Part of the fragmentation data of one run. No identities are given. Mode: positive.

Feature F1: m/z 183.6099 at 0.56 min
70.0660 (44), 83.0611 (157), 86.0981 (68), 93.0454 (180), 94.0482 (24), 110.0715 (999), 111.0758 (83), 116.0697 (33), 156.0772 (34), 162.1026 (37)

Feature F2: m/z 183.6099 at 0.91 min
82.9986 (71), 83.0615 (170), 84.0645 (71), 86.0965 (97), 93.0458 (166), 95.0622 (85), 101.0092 (136), 102.9971 (65), 110.0718 (999), 156.0764 (92)

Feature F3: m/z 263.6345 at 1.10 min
84.0448 (195), 110.0717 (999), 111.0764 (53), 143.1178 (78), 145.0069 (324), 146.0602 (96), 163.0173 (171), 188.0690 (151), 209.1011 (74), 227.1144 (187)

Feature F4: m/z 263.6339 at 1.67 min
84.0458 (195), 86.0975 (196), 91.0562 (91), 99.9782 (82), 102.9678 (88), 110.0709 (999), 120.0797 (89), 145.0075 (656), 163.0177 (265), 227.1130 (304)

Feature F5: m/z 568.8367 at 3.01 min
70.0656 (105), 129.1024 (77), 133.0600 (72), 198.1229 (72), 213.0861 (161), 226.1186 (272), 230.1127 (999), 231.1161 (132), 339.2023 (108), 468.2455 (179)

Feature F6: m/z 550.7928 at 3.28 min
70.0659 (265), 136.0758 (301), 155.0822 (207), 183.1495 (289), 211.1434 (230), 213.0865 (191), 217.1336 (211), 229.1531 (445), 230.1128 (999), 337.2238 (326)

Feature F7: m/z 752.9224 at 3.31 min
215.1392 (999), 263.1389 (187), 340.1617 (307), 344.1821 (284), 453.2450 (410), 489.2365 (363), 635.3529 (177), 638.3536 (169), 653.3629 (385), 751.3665 (338)

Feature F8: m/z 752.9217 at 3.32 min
215.1383 (999), 216.1401 (121), 226.1177 (198), 316.1856 (145), 340.1617 (273), 453.2447 (238), 489.2357 (113), 638.3500 (175), 653.3612 (248), 751.3639 (135)

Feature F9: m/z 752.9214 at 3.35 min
215.1380 (999), 216.1411 (157), 226.1183 (163), 230.1129 (98), 316.1862 (129), 340.1616 (339), 453.2460 (289), 635.3519 (92), 638.3516 (187), 653.3609 (204)

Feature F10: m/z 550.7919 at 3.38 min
70.0661 (242), 136.0755 (384), 155.0825 (308), 183.1489 (352), 211.1429 (334), 229.1546 (593), 230.1129 (999), 235.1422 (181), 337.2235 (397), 365.2183 (289)

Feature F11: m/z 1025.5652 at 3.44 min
455.2656 (101), 583.3242 (285), 584.3271 (98), 653.4021 (94), 781.4607 (452), 782.4639 (185), 827.4280 (957), 828.4318 (467), 829.4376 (128), 1025.5664 (999)

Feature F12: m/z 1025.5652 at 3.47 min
455.2664 (100), 583.3234 (265), 584.3266 (87), 682.3939 (86), 781.4617 (408), 782.4646 (206), 827.4296 (999), 828.4330 (442), 829.4376 (95), 1025.5663 (838)

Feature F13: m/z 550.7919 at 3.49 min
70.0657 (258), 136.0755 (308), 155.0811 (292), 183.1485 (352), 211.1434 (211), 213.0862 (197), 217.1331 (203), 229.1537 (386), 230.1125 (999), 337.2228 (336)

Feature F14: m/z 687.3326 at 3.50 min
70.0664 (51), 189.0865 (52), 212.1029 (138), 217.0811 (160), 229.1537 (999), 230.1577 (135), 288.1183 (68), 440.2498 (132), 534.2184 (130), 647.3030 (66)

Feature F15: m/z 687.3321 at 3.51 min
70.0656 (128), 167.0817 (97), 183.1489 (90), 212.1023 (212), 217.0817 (221), 229.1540 (999), 230.1579 (122), 288.1183 (64), 440.2502 (143), 534.2201 (162)

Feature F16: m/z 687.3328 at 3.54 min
70.0658 (131), 167.0813 (79), 197.1282 (86), 212.1029 (150), 217.0818 (227), 229.1540 (999), 230.1570 (150), 288.1184 (84), 440.2509 (136), 534.2208 (149)

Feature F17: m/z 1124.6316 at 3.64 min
342.1794 (79), 472.2403 (101), 583.3230 (248), 584.3256 (84), 781.4594 (415), 782.4620 (169), 926.4976 (730), 927.4988 (372), 928.5047 (118), 1124.6326 (999)

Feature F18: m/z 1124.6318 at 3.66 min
455.2647 (89), 472.2379 (106), 583.3231 (266), 584.3268 (106), 781.4590 (524), 782.4617 (204), 926.4960 (851), 927.4980 (452), 928.5019 (136), 1124.6312 (999)

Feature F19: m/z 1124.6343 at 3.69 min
344.1815 (97), 472.2415 (84), 583.3227 (345), 653.4019 (84), 781.4595 (422), 782.4631 (197), 926.4966 (854), 927.5014 (427), 928.5018 (147), 1124.6328 (999)

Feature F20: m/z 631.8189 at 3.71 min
70.0652 (138), 155.0817 (103), 183.1511 (99), 217.1304 (117), 229.1548 (98), 230.1125 (999), 245.1283 (93), 337.2242 (273), 365.2182 (177), 399.2013 (78)

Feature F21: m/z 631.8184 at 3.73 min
70.0662 (113), 155.0806 (96), 183.1483 (184), 213.0871 (122), 230.1130 (999), 231.1168 (108), 245.1281 (70), 337.2233 (207), 365.2176 (178), 399.2010 (84)

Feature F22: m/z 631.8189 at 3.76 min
70.0657 (147), 155.0818 (118), 183.1488 (179), 213.0861 (119), 230.1130 (999), 231.1160 (126), 245.1282 (111), 337.2218 (202), 361.1753 (108), 365.2183 (146)

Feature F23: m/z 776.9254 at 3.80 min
70.0670 (133), 215.1402 (145), 230.1152 (178), 244.1305 (166), 245.1129 (999), 246.1163 (184), 472.2938 (137), 583.3221 (299), 584.3257 (177), 725.4248 (233)

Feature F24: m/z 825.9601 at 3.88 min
227.1019 (344), 230.1129 (456), 245.1146 (208), 331.1625 (267), 344.1813 (999), 583.3224 (466), 626.3517 (373), 707.4107 (369), 725.4240 (371), 726.4313 (309)

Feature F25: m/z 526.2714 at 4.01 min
70.0667 (572), 120.0821 (269), 136.0761 (274), 217.1330 (360), 227.1199 (249), 229.1548 (999), 245.1287 (390), 255.1123 (365), 277.1585 (243), 399.2049 (407)

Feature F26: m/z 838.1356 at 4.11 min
245.1127 (999), 340.1603 (113), 342.1789 (133), 453.2481 (113), 583.3250 (248), 584.3278 (86), 636.3508 (93), 638.3565 (90), 653.3674 (130), 827.4321 (106)

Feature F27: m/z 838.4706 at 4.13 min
70.0661 (92), 226.1181 (99), 229.1552 (102), 245.1132 (999), 455.2649 (91), 583.3239 (292), 584.3309 (160), 653.3685 (223), 654.3671 (100), 821.4200 (96)

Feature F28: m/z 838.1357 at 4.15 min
101.0732 (143), 245.1133 (999), 340.1594 (146), 342.1789 (191), 453.2437 (157), 455.2647 (222), 583.3228 (352), 584.3265 (239), 653.3610 (238), 827.4289 (158)

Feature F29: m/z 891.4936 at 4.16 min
197.1298 (140), 230.1103 (109), 242.1506 (108), 245.1137 (240), 263.1393 (248), 344.1788 (118), 360.1930 (999), 361.1934 (220), 383.2255 (117), 639.3617 (105)

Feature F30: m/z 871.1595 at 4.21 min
199.1047 (159), 217.1338 (175), 227.1030 (272), 342.1786 (170), 344.1816 (999), 345.1868 (289), 453.2453 (256), 583.3241 (619), 584.3314 (262), 653.3658 (287)

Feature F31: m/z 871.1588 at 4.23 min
227.1014 (293), 229.1151 (147), 340.1638 (169), 344.1823 (999), 472.2434 (164), 583.3278 (470), 584.3250 (286), 602.8020 (362), 603.3020 (177), 653.3643 (395)

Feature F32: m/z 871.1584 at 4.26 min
227.1019 (432), 340.1635 (313), 344.1826 (999), 345.1827 (242), 453.2453 (235), 472.2937 (248), 583.3218 (510), 584.3289 (229), 603.3040 (274), 653.3672 (252)

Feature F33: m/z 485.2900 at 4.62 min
158.0816 (163), 209.1303 (132), 227.1431 (193), 319.2416 (224), 337.2530 (473), 338.2577 (150), 412.2851 (999), 413.2861 (400), 430.2975 (268), 470.2859 (143)

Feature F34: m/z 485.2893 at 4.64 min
158.0818 (148), 209.1338 (137), 213.1622 (126), 227.1454 (183), 319.2419 (184), 337.2526 (708), 338.2589 (130), 412.2836 (999), 413.2855 (399), 430.2953 (240)

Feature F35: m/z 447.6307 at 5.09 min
151.0803 (69), 212.1073 (81), 268.0960 (999), 269.1012 (164), 280.0628 (390), 298.0743 (374), 299.0805 (152), 305.0847 (833), 305.7736 (77), 314.0858 (986)

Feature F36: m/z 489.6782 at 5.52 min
268.0966 (241), 305.0813 (82), 314.0865 (90), 319.0969 (306), 328.1016 (262), 333.1117 (999), 334.1142 (90), 342.1173 (582), 370.0993 (69), 489.6815 (89)

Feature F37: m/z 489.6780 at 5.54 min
268.0969 (258), 305.0807 (160), 314.0867 (136), 319.0970 (356), 328.1016 (313), 333.1122 (999), 334.1138 (125), 342.1172 (617), 343.1218 (65), 489.6801 (94)

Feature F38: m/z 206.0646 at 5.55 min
72.9363 (461), 114.9712 (375), 123.0191 (442), 132.9949 (451), 144.0773 (490), 159.0924 (577), 168.0802 (451), 179.0597 (999), 184.9178 (461), 185.1175 (384)

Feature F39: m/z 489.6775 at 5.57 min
268.0963 (241), 305.0813 (128), 314.0851 (146), 319.0968 (311), 328.1008 (253), 333.1117 (999), 334.1157 (152), 342.1169 (597), 343.1211 (67), 489.6780 (110)

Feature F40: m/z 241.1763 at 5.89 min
98.9758 (999), 116.9856 (141), 140.0005 (122), 145.1186 (22), 158.0277 (33), 158.9958 (124), 181.0256 (20), 215.0361 (21)

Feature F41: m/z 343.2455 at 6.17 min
98.1045 (103), 115.0064 (96), 153.0995 (99), 155.1395 (103), 161.9986 (118), 177.1281 (86), 186.2209 (297), 187.2210 (106), 240.2275 (127), 343.2460 (999)

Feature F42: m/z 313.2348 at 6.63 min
86.0692 (55), 96.0450 (51), 143.0863 (122), 144.0813 (48), 155.1046 (47), 167.1102 (51), 172.2066 (78), 186.2206 (85), 268.1005 (115), 313.2352 (999)

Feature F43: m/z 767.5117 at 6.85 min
147.1074 (20), 203.0934 (20), 227.1301 (15), 244.9303 (20), 359.1684 (15), 421.2350 (22), 617.8764 (16), 625.5150 (16), 632.3019 (18), 767.5118 (999)

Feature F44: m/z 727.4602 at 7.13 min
184.0736 (6), 197.0486 (7), 711.0626 (5), 727.4607 (999)

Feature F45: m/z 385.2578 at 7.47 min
70.0649 (62), 97.0642 (57), 121.1005 (55), 127.0767 (57), 161.1066 (107), 181.0934 (71), 255.1515 (53), 324.3244 (103), 325.3242 (99), 385.2568 (999)

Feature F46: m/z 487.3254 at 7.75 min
121.1022 (33), 211.1502 (42), 245.1177 (36), 301.6798 (32), 323.1568 (37), 325.1594 (31), 333.1682 (32), 399.3071 (32), 431.7880 (36), 487.3255 (999)

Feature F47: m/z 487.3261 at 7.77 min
99.0437 (54), 112.0477 (26), 149.0268 (30), 175.0725 (28), 233.1134 (45), 267.0877 (33), 311.2566 (27), 323.1192 (26), 365.1818 (26), 487.3238 (999)

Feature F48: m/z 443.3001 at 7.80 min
133.1008 (33), 136.0555 (39), 146.0589 (30), 216.9913 (33), 254.1668 (36), 311.3011 (43), 324.8590 (30), 385.2240 (31), 404.8954 (32), 443.2975 (999)

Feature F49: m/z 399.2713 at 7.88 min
97.0641 (36), 109.0649 (39), 136.0627 (29), 142.9420 (30), 151.0767 (54), 185.0338 (33), 199.0752 (33), 213.1061 (33), 380.3143 (41), 399.2710 (999)

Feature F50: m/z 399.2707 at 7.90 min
96.0907 (41), 114.0662 (29), 141.9724 (31), 152.1521 (30), 157.0934 (31), 282.2838 (31), 319.0874 (30), 323.2173 (32), 341.2072 (39), 399.2720 (999)

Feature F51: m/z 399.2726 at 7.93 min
85.1077 (71), 105.0691 (45), 111.0451 (62), 117.9956 (48), 125.0001 (45), 176.0719 (47), 184.0720 (47), 217.0984 (44), 283.2610 (46), 399.2726 (999)

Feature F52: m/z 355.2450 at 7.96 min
113.0583 (50), 129.0721 (48), 139.0744 (53), 157.0736 (80), 157.8895 (51), 262.9531 (52), 282.2816 (50), 282.3028 (50), 295.1259 (52), 355.2467 (999)

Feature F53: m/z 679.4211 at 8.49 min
149.1340 (35), 182.0263 (32), 184.0720 (130), 259.1652 (37), 263.1723 (44), 289.1090 (32), 301.1462 (32), 374.1463 (35), 391.6551 (33), 679.4155 (999)

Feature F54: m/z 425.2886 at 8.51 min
137.0542 (62), 149.0236 (80), 167.1019 (57), 208.1369 (75), 221.1226 (58), 254.0809 (67), 301.1424 (89), 324.3310 (61), 345.2499 (62), 425.2870 (999)

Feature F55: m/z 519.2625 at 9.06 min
116.0724 (56), 127.0605 (44), 135.0033 (57), 135.0179 (45), 137.0563 (47), 270.2017 (46), 307.1097 (41), 365.1693 (38), 420.2373 (85), 519.2631 (999)

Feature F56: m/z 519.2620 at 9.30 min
107.0539 (36), 144.0982 (28), 245.1103 (44), 269.1393 (34), 307.1126 (29), 364.1768 (54), 401.0108 (28), 423.1855 (31), 479.2684 (201), 519.2617 (999)

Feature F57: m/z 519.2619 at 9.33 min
71.0846 (26), 109.0994 (26), 308.1187 (30), 319.1805 (24), 329.1602 (23), 364.1723 (25), 479.2685 (41), 517.3829 (37), 517.4310 (48), 519.2617 (999)

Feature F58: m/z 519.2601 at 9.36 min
137.0540 (30), 140.0709 (35), 177.0924 (28), 179.0736 (28), 184.0456 (33), 303.1576 (28), 347.1858 (28), 517.3605 (32), 517.4006 (48), 519.2619 (999)

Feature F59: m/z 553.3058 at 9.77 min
236.1280 (31), 237.1318 (40), 307.1051 (35), 363.1743 (120), 364.1723 (30), 419.2357 (63), 420.2327 (40), 551.3925 (47), 551.6334 (242), 553.3041 (999)

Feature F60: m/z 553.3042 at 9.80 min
123.0411 (30), 209.0816 (29), 233.1136 (40), 307.1084 (49), 363.1673 (79), 391.2795 (111), 414.2666 (30), 550.6290 (60), 551.6287 (243), 553.3027 (999)

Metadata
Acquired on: impact
Setting: static 24-well plate, 37 C
Run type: medium control
Medium: LB
Time: 72 h
Dataset: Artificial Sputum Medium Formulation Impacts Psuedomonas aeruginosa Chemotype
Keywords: artificial sputum medium, ASM, Biofilm
